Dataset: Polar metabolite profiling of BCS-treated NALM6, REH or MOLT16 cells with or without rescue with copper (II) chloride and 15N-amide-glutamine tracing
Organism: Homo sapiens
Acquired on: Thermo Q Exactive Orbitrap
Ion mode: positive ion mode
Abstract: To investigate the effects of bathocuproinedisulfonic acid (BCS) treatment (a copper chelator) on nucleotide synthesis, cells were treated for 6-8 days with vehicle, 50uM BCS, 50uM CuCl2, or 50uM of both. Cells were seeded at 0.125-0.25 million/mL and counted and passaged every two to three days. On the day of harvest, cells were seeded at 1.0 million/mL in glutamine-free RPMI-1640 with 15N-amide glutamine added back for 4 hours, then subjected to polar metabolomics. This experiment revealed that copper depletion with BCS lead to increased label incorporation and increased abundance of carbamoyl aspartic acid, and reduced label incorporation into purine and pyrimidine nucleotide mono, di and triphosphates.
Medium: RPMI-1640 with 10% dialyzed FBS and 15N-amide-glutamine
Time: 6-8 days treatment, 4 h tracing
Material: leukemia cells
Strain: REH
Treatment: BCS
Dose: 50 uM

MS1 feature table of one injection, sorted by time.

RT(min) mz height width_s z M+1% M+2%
8.55 225.072 6.6e5 12 - - -
8.55 100.112 5.7e5 13 - - -
8.55 124.083 4.0e5 9 - - -
8.55 90.055 3.9e5 18 - - -
8.55 338.049 3.3e5 10 - - -
8.55 195.062 2.9e5 15 - - -
8.55 124.124 2.6e5 13 - - -
8.55 364.067 1.8e5 16 - - -
8.55 118.050 1.8e5 15 - - -
8.55 129.018 1.7e5 10 - - -
8.55 126.094 1.7e5 16 - - -
8.55 100.039 1.6e5 74 - - -
8.55 336.052 1.5e5 10 - - -
8.55 363.083 1.3e5 7 - - -
8.55 260.087 1.3e5 18 - - -
8.58 713.063 9.4e5 13 - - -
8.58 209.077 9.0e5 4 - - -
8.58 711.066 7.9e5 13 - - -
8.58 150.076 7.3e5 16 - - -
8.58 715.060 7.0e5 12 - - -
8.58 147.029 6.7e5 13 - - -
8.58 220.101 5.7e5 15 - - -
8.58 717.057 4.8e5 10 - - -
8.58 206.066 4.1e5 13 - - -
8.58 709.068 3.6e5 13 - - -
8.58 175.072 3.4e5 18 - - -
8.58 340.046 2.4e5 12 - - -
8.58 382.077 1.8e5 13 - - -
8.58 124.100 1.5e5 9 - - -
8.58 97.076 1.3e5 19 - - -
8.58 342.042 1.3e5 6 - - -
8.58 351.102 1.1e5 13 - - -
8.58 115.050 1.0e5 12 - - -
8.60 719.054 2.1e5 9 - - -
8.60 346.101 1.8e5 13 - - -
8.60 401.068 1.6e5 9 - - -
8.60 99.068 1.3e5 21 - - -
8.60 384.102 1.2e5 16 - - -
8.63 107.066 6.3e5 18 - - -
8.65 97.064 1.9e5 13 - - -
